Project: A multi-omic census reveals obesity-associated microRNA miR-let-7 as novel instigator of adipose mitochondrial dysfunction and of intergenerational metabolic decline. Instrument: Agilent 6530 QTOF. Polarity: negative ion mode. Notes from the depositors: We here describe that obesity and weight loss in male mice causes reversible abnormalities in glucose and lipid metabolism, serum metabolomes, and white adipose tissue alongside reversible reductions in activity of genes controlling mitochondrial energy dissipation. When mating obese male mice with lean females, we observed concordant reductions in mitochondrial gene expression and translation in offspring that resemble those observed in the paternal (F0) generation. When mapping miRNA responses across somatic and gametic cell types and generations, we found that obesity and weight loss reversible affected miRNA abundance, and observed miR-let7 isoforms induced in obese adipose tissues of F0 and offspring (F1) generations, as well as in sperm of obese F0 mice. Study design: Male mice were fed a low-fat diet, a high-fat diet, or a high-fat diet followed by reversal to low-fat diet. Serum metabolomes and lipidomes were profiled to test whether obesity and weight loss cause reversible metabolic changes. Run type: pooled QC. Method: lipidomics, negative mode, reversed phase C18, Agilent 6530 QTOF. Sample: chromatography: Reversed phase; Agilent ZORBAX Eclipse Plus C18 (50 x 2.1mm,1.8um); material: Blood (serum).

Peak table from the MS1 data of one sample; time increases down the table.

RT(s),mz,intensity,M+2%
666,472.006,1.4e3,-
666,170.010,1.1e3,-
667,367.358,1.2e3,-
667,949.009,1.2e3,-
667,155.002,3.0e3,-
667,155.027,2.0e3,-
668,307.030,1.9e3,-
668,1053.893,1.3e3,-
668,292.204,1.1e3,-
668,732.994,1.1e3,-
668,447.026,2.4e3,-
668,288.016,2.3e3,-
668,375.181,1.8e3,-
668,241.218,1.5e3,-
668,635.029,1.2e3,-
668,284.991,1.1e3,-
669,240.980,2.0e3,-
669,179.059,1.8e3,-
669,915.011,1.2e3,-
669,256.238,3.0e3,-
669,337.232,2.7e3,-
669,423.139,1.6e3,-
669,169.066,1.3e3,-
669,419.239,1.1e3,-
669,381.371,1.1e3,-
670,489.286,1.5e3,-
670,474.404,1.5e3,-
670,339.201,1.5e3,-
670,403.120,1.4e3,-
670,294.182,1.4e3,-
670,155.031,1.4e3,-
670,365.266,1.3e3,-
670,813.016,1.2e3,-
670,160.061,1.1e3,-
670,769.006,1.1e3,-
670,353.206,2.7e3,-
670,225.025,2.2e3,-
670,364.980,2.1e3,-
670,203.031,1.9e3,-
670,397.227,1.5e3,-
671,376.102,2.7e3,-
671,467.306,2.1e3,-
671,356.967,1.8e3,-
671,381.229,1.6e3,-
671,202.037,1.3e3,-
671,156.030,1.2e3,-
671,611.011,1.2e3,-
671,306.223,1.1e3,-
671,417.038,2.3e3,-
671,382.133,1.4e3,-
671,839.022,1.1e3,-
672,441.255,1.3e3,-
672,301.010,1.2e3,-
672,347.147,1.1e3,-
672,581.395,1.1e3,-
672,341.112,2.0e3,-
672,102.935,1.2e3,-
672,139.007,1.2e3,-
672,554.011,1.2e3,-
672,270.090,1.1e3,-
673,311.170,2.8e3,-
673,253.033,2.3e3,-
673,487.305,1.5e3,-
673,768.997,1.1e3,-
673,308.002,1.1e3,-
673,352.215,1.8e3,-
673,854.994,1.2e3,-
673,139.010,1.2e3,-
673,219.011,1.1e3,-
674,321.003,3.3e3,-
674,373.204,1.3e3,-
674,297.247,1.3e3,-
674,128.036,1.1e3,-
674,604.999,1.3e3,-
674,297.153,1.2e3,-
674,271.088,1.2e3,-
674,383.013,1.2e3,-
674,261.140,1.1e3,-
675,155.007,3.2e3,-
675,379.086,1.2e3,-
675,366.994,1.1e3,-
676,553.029,1.3e3,-
676,482.158,1.2e3,-
676,171.136,1.2e3,-
676,629.014,1.2e3,-
676,793.002,1.1e3,-
676,254.221,1.1e3,-
676,359.187,1.1e3,-
676,421.159,2.7e3,-
676,319.232,2.5e3,-
676,447.033,2.5e3,-
676,134.048,2.2e3,-
676,240.099,1.9e3,-
676,297.084,1.8e3,-
676,363.252,1.8e3,-
676,219.007,1.6e3,-
676,378.100,1.1e3,-
677,307.032,1.8e3,-
677,367.359,1.6e3,-
677,415.308,1.4e3,-
